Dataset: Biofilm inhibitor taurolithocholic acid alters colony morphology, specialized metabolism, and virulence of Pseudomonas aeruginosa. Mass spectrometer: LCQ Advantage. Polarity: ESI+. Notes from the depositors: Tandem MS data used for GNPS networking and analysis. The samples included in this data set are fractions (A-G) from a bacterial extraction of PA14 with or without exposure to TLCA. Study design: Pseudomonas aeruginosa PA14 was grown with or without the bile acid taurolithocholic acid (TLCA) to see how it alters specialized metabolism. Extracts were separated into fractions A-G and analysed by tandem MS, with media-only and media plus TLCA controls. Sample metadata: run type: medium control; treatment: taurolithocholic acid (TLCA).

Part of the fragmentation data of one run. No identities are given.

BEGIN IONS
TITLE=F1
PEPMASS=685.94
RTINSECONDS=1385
354.81 5
356.74 7
358.52 19
359.41 17
360.52 11
428.73 55
429.73 100
430.74 29
460.58 11
461.52 12
END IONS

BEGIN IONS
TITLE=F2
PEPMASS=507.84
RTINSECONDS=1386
310.09 22
351.23 21
377.77 36
378.54 42
391.81 100
392.95 44
395.71 50
452.06 22
489.88 66
507.97 27
END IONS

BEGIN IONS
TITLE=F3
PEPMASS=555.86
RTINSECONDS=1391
307.62 9
325.98 17
327.10 24
368.82 10
390.70 100
422.62 18
516.76 16
537.07 15
538.97 11
556.26 44
END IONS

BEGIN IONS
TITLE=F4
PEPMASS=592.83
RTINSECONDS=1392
284.80 100
312.07 16
434.25 23
479.58 20
516.94 23
560.24 76
574.86 11
592.90 65
END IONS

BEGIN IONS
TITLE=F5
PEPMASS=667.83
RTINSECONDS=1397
373.03 39
410.65 47
437.89 61
455.97 67
463.72 51
507.99 100
549.26 34
605.61 53
641.09 34
668.19 39
END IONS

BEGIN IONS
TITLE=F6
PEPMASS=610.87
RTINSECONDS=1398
238.45 3
284.62 4
354.78 100
355.79 10
370.51 16
386.38 33
387.49 4
576.78 5
592.62 10
610.93 7
END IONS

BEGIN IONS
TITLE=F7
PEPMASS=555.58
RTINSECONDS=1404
319.02 13
321.74 16
326.95 32
371.65 22
416.99 15
437.61 16
474.61 21
505.94 29
537.09 21
555.31 100
END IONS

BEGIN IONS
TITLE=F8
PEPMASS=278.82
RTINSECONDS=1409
148.76 25
166.60 100
203.35 4
204.56 65
218.72 5
242.65 5
260.68 4
261.82 7
277.31 7
279.00 53
END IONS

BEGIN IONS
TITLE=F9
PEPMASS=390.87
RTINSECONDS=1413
112.54 3
148.86 100
162.90 7
166.66 59
180.64 8
260.37 24
277.85 1
278.63 77
358.70 1
END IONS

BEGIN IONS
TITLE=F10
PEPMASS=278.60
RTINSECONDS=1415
139.94 15
148.85 56
166.52 89
180.57 24
204.41 66
205.64 11
214.97 14
246.90 18
260.81 47
278.91 100
END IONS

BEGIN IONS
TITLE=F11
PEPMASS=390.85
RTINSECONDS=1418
112.64 5
148.89 100
162.85 7
166.65 62
180.59 11
257.93 2
258.86 2
260.36 25
277.85 3
278.64 90
END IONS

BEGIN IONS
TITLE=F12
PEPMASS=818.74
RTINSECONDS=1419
413.00 54
489.06 29
489.89 14
502.47 22
564.98 13
628.69 17
646.01 13
760.96 19
800.19 100
801.35 26
END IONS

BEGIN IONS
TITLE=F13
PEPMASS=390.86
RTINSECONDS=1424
112.52 9
148.84 100
149.50 2
162.87 7
166.64 58
180.51 9
258.31 2
259.41 2
260.38 18
278.63 73
END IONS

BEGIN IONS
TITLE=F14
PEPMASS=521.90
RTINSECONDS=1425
299.53 7
348.90 6
351.37 5
365.49 29
395.64 14
408.96 5
409.66 100
419.23 7
488.36 6
521.69 28
END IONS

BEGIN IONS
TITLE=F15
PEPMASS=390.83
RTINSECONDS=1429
112.60 7
148.86 100
149.66 2
162.90 9
166.65 53
180.59 7
258.55 2
260.29 21
277.59 2
278.66 84
END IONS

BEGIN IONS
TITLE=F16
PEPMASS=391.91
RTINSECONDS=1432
112.36 4
148.27 2
148.88 59
162.97 4
166.61 32
180.70 6
259.20 3
260.31 48
278.63 100
279.75 3
END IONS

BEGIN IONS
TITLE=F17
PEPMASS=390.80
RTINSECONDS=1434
111.88 1
112.57 6
148.88 100
162.91 11
166.69 50
180.59 11
259.70 6
260.46 15
278.63 64
END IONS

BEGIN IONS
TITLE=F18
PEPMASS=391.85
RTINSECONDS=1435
112.56 7
148.88 70
162.91 7
166.66 33
180.54 5
259.34 6
260.39 50
277.86 3
278.63 100
358.73 2
END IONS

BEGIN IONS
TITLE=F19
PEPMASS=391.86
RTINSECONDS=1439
112.54 4
148.87 64
149.80 2
162.95 4
166.64 35
180.53 6
255.90 1
258.24 2
260.21 46
278.60 100
END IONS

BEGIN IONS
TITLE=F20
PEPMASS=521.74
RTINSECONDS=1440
239.45 11
287.78 11
314.52 9
336.36 9
365.76 9
395.23 14
407.17 9
409.60 100
463.11 9
485.06 11
END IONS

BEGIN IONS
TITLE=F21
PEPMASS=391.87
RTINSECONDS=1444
112.55 5
148.87 75
162.95 6
166.61 39
180.58 6
258.03 2
259.51 5
260.38 54
277.48 1
278.61 100
END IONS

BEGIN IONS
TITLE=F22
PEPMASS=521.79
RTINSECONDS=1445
313.79 16
333.79 8
364.09 9
395.55 29
406.51 11
409.49 100
428.91 8
464.64 9
504.79 14
522.06 22
END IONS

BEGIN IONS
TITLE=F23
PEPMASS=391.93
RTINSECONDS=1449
112.51 4
148.88 74
162.86 4
166.10 2
166.71 29
180.56 4
259.00 4
260.31 50
278.61 100
279.76 2
END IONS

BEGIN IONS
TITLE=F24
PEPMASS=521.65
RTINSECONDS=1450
220.68 16
221.76 10
300.35 14
342.41 13
395.49 14
397.29 10
404.02 10
409.60 100
473.02 11
504.49 27
END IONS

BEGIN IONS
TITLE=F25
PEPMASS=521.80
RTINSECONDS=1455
297.40 13
330.78 10
365.38 17
395.65 9
399.42 12
409.65 100
410.87 18
493.01 10
504.08 22
521.41 41
END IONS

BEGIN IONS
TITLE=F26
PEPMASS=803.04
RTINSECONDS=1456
412.93 60
430.10 13
446.82 16
477.03 27
573.73 37
580.55 27
729.22 36
739.19 48
803.24 100
END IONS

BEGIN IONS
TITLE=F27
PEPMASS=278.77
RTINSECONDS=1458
148.90 19
162.81 11
166.59 100
180.86 27
190.49 7
204.47 55
232.85 7
236.21 9
260.74 19
278.91 46
END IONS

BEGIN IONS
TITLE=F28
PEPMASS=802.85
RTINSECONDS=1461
240.87 26
313.11 50
362.79 20
428.73 19
503.87 19
578.96 56
607.30 100
702.56 23
743.91 24
801.33 91
END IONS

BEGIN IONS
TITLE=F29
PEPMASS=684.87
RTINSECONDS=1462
298.76 4
354.81 13
357.84 4
358.57 27
359.44 7
372.52 6
386.18 5
428.74 100
429.78 42
460.40 12
END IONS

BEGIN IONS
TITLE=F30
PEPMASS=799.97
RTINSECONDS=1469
432.94 53
526.18 55
622.54 29
635.31 41
645.99 53
722.11 22
739.90 100
781.95 14
782.56 13
800.24 67
END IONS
